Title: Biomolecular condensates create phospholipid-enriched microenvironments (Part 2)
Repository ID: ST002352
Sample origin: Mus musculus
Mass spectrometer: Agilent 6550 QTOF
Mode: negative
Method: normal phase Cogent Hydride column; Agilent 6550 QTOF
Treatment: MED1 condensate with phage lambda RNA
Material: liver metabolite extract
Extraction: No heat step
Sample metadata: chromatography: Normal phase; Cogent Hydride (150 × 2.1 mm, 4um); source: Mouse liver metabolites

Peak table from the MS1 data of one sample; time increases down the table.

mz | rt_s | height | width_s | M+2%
351.047 | 1594 | 1.9e4 | 69 | -
189.020 | 1594 | 1.1e4 | 33 | -
225.003 | 1594 | 7.5e3 | 18 | -
281.045 | 1595 | 1.4e4 | 74 | -
681.067 | 1595 | 1.3e4 | 31 | -
34.968 | 1595 | 9.7e3 | 32 | -
278.997 | 1595 | 7.5e3 | 21 | -
286.041 | 1595 | 7.3e3 | 17 | -
289.032 | 1596 | 1.8e4 | 112 | -
196.027 | 1596 | 1.1e4 | 46 | -
201.023 | 1596 | 8.1e3 | 20 | -
172.030 | 1597 | 1.1e4 | 50 | -
230.988 | 1597 | 9.4e3 | 42 | -
259.002 | 1599 | 1.0e4 | 37 | -
339.019 | 1600 | 1.6e4 | 83 | -
973.156 | 1600 | 1.6e4 | 54 | -
192.992 | 1600 | 1.2e4 | 62 | -
152.019 | 1600 | 1.0e4 | 31 | -
215.066 | 1600 | 9.3e3 | 28 | -
357.038 | 1600 | 8.1e3 | 18 | -
951.174 | 1602 | 3.1e4 | 102 | -
644.114 | 1602 | 8.7e3 | 18 | -
358.996 | 1602 | 8.7e3 | 30 | -
312.021 | 1602 | 8.7e3 | 26 | -
332.042 | 1604 | 2.0e4 | 107 | -
251.007 | 1604 | 1.1e4 | 35 | -
234.026 | 1605 | 1.7e4 | 97 | -
952.178 | 1605 | 1.3e4 | 42 | -
207.995 | 1606 | 1.4e4 | 81 | -
456.090 | 1606 | 8.2e3 | 17 | -
953.177 | 1609 | 9.1e3 | 23 | -
348.059 | 1610 | 1.5e4 | 67 | -
189.035 | 1610 | 9.1e3 | 35 | -
355.028 | 1612 | 1.7e4 | 105 | -
386.086 | 1612 | 1.0e4 | 11 | -
234.045 | 1613 | 1.9e4 | 141 | -
176.999 | 1613 | 1.3e4 | 7 | -
278.047 | 1615 | 8.8e3 | 12 | -
88.988 | 1616 | 1.1e4 | 41 | -
322.006 | 1616 | 1.1e4 | 50 | -
308.999 | 1617 | 1.2e4 | 48 | -
323.003 | 1617 | 1.0e4 | 47 | -
215.067 | 1617 | 1.0e4 | 5 | -
288.035 | 1618 | 2.2e4 | 155 | -
335.042 | 1622 | 1.0e4 | 43 | -
366.013 | 1623 | 1.3e4 | 52 | -
87.008 | 1625 | 1.1e4 | 48 | -
674.041 | 1626 | 1.4e4 | 65 | -
280.048 | 1628 | 1.6e4 | 86 | -
623.131 | 1629 | 2.3e4 | 136 | -
290.034 | 1630 | 1.1e4 | 54 | -
253.998 | 1631 | 1.1e4 | 53 | -
386.087 | 1633 | 1.2e4 | 12 | -
936.205 | 1634 | 1.9e4 | 114 | -
289.264 | 1634 | 1.3e4 | 8 | -
231.051 | 1635 | 1.7e4 | 127 | -
139.998 | 1636 | 1.2e4 | 54 | -
176.999 | 1638 | 1.4e4 | 8 | -
197.023 | 1638 | 1.3e4 | 71 | -
294.984 | 1638 | 1.3e4 | 82 | -
333.038 | 1640 | 1.3e4 | 61 | -
190.020 | 1640 | 1.3e4 | 66 | -
326.989 | 1641 | 1.4e4 | 76 | -
957.183 | 1641 | 1.6e4 | 66 | -
276.994 | 1643 | 1.6e4 | 89 | -
212.981 | 1644 | 1.2e4 | 11 | -
353.034 | 1645 | 1.3e4 | 74 | -
351.043 | 1649 | 1.7e4 | 7 | -
153.013 | 1650 | 1.4e4 | 72 | -
295.012 | 1651 | 1.6e4 | 108 | -
346.000 | 1653 | 1.4e4 | 90 | -
142.994 | 1659 | 1.5e4 | 86 | -
351.046 | 1663 | 1.8e4 | 52 | -
117.020 | 1665 | 1.6e4 | 91 | -
153.013 | 1665 | 1.3e4 | 8 | -
316.044 | 1666 | 1.4e4 | 82 | -
283.264 | 1671 | 1.6e4 | 129 | -
391.008 | 1673 | 1.5e4 | 104 | -
658.067 | 1676 | 1.6e4 | 42 | -
980.016 | 1678 | 1.8e4 | 155 | -
120.035 | 1679 | 1.6e4 | 17 | -
276.995 | 1682 | 1.6e4 | 17 | -
142.994 | 1682 | 1.6e4 | 19 | -
117.020 | 1686 | 1.6e4 | 15 | -
275.058 | 1689 | 1.6e4 | 118 | -
164.042 | 1690 | 1.6e4 | 11 | -
332.041 | 1694 | 1.7e4 | 19 | -
289.277 | 1696 | 1.9e4 | 11 | -
289.269 | 1701 | 1.9e4 | 17 | -
132.014 | 1701 | 1.9e4 | 135 | -
430.094 | 1707 | 1.7e4 | 117 | -
658.067 | 1707 | 1.7e4 | 14 | -
387.084 | 1710 | 1.8e4 | 140 | -
